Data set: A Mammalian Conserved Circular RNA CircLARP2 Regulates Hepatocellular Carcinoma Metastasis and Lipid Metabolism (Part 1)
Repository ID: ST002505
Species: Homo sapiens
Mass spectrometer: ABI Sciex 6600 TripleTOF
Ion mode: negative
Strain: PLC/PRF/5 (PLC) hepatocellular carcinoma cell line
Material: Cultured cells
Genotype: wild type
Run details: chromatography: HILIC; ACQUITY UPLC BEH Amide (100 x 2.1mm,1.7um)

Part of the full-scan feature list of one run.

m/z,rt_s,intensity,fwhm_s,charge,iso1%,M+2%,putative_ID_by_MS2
666.062,20,4.9e4,3,1,44,12,
489.278,21,2.5e4,3,1,33,-,
98.948,21,2.1e4,3,-,-,-,
489.272,22,2.7e4,5,1,31,-,
259.955,22,2.5e4,3,1,5,-,
293.177,24,1.0e5,4,1,14,4,
337.206,24,3.3e4,3,1,18,-,
421.227,24,1.5e4,3,-,-,-,
265.147,24,4.0e5,3,1,8,2,
465.304,24,2.1e5,3,1,23,-,
309.173,24,4.6e4,3,1,12,-,
381.231,24,2.1e4,5,1,19,-,
371.056,24,1.6e4,5,1,21,8,
350.125,24,1.1e4,3,1,24,-,
473.283,25,1.3e5,4,-,-,-,
353.200,25,3.6e4,3,1,23,-,
183.004,25,1.1e4,4,1,9,-,
340.202,26,6.3e4,4,1,22,-,
126.904,26,3.9e4,4,-,-,-,
397.226,26,2.5e4,3,1,20,-,
252.072,26,1.3e4,3,-,-,-,
564.344,27,2.0e6,3,1,30,5,
339.198,27,3.8e5,3,1,15,4,
325.183,27,1.8e5,3,1,16,9,
485.282,27,4.4e4,3,1,27,-,
311.169,28,1.2e5,3,1,22,6,
459.325,28,4.9e4,3,1,31,-,
695.309,28,2.4e4,3,1,62,-,
646.348,28,1.2e4,3,-,-,-,
580.335,28,1.0e4,4,-,-,-,
297.153,28,3.0e4,4,-,-,-,
403.262,28,2.5e4,2,1,21,-,
205.160,28,2.2e4,2,-,-,-,
401.885,29,1.1e4,3,-,-,-,
68.996,30,1.3e6,5,1,1,-,
112.986,30,9.8e5,5,1,2,-,
204.970,30,2.2e4,5,-,-,-,
374.246,30,1.6e5,3,1,19,4,
248.960,30,5.5e4,4,-,-,-,
154.974,30,1.7e4,5,-,-,-,
410.221,30,1.3e4,2,-,-,-,
236.096,31,4.6e4,3,-,-,-,
393.280,31,2.2e4,3,-,-,-,
365.265,31,1.7e4,3,1,28,-,
389.290,32,1.4e5,3,1,21,-,
196.011,32,5.2e4,3,-,-,-,
195.138,32,4.5e4,5,1,9,-,
82.954,33,7.1e4,3,-,-,-,
239.129,33,5.2e4,3,-,-,-,
84.951,33,2.3e4,3,-,-,-,
144.046,33,1.2e4,4,-,-,-,
121.030,33,1.1e4,3,-,-,-,
255.234,34,2.2e6,3,1,9,1,
283.264,34,1.8e6,3,1,10,1,
773.536,34,1.3e5,2,-,-,-,
407.259,34,7.3e4,3,1,18,-,
253.219,34,4.0e4,2,1,21,-,
309.278,34,2.3e4,2,-,-,-,
775.553,34,2.1e4,3,-,-,-,
327.236,34,2.0e4,2,-,-,-,
269.248,34,2.0e4,4,-,-,-,
311.296,34,1.3e4,3,-,-,-,
433.270,34,1.1e4,5,-,-,-,
747.522,35,6.1e4,4,1,72,-,
227.203,35,3.3e4,4,-,-,-,
293.175,35,3.6e4,5,1,15,-,
772.535,35,2.8e4,3,-,-,-,
817.584,35,1.8e4,3,-,-,-,
768.557,35,1.1e4,3,-,-,-,
818.594,36,1.2e5,3,1,42,-,
744.555,36,1.1e5,3,1,36,-,
790.560,36,8.1e4,3,1,41,19,
716.526,36,7.8e4,3,1,37,10,
742.542,36,6.6e4,3,1,42,-,
764.529,36,3.9e4,3,-,-,-,
844.610,36,3.6e4,5,-,-,-,PC 36:2; C44H84NO8P [M+CH3COO]-
766.540,36,2.8e4,3,-,-,-,
788.537,36,1.9e4,5,1,46,-,
738.512,36,1.8e4,3,1,44,-,C41H73NO8P-
723.518,36,1.8e4,3,1,55,-,
714.513,37,2.4e4,5,1,46,-,C39H74NO8P [M-H]-
821.567,37,2.9e4,7,1,44,13,
793.548,38,1.6e4,4,-,-,-,
687.547,39,6.8e4,3,1,40,12,
764.556,39,5.5e4,3,-,-,-,
761.583,39,3.3e4,3,-,-,-,
61.988,41,1.0e6,7,-,-,-,
283.264,41,1.1e5,9,1,20,3,
256.236,41,3.6e4,9,-,-,-,
255.234,42,2.8e5,7,1,15,-,
227.203,43,1.4e4,5,-,-,-,
199.171,44,1.8e4,5,-,-,-,
371.060,45,1.1e5,5,-,-,-,
180.033,45,5.7e4,8,1,7,7,
142.957,46,3.0e4,10,1,3,38,
171.138,46,1.5e4,7,1,12,-,
388.252,46,1.1e4,5,-,-,-,
157.123,49,4.6e5,5,1,4,-,
239.128,49,1.5e4,7,-,-,-,
337.236,49,1.4e4,5,1,23,-,
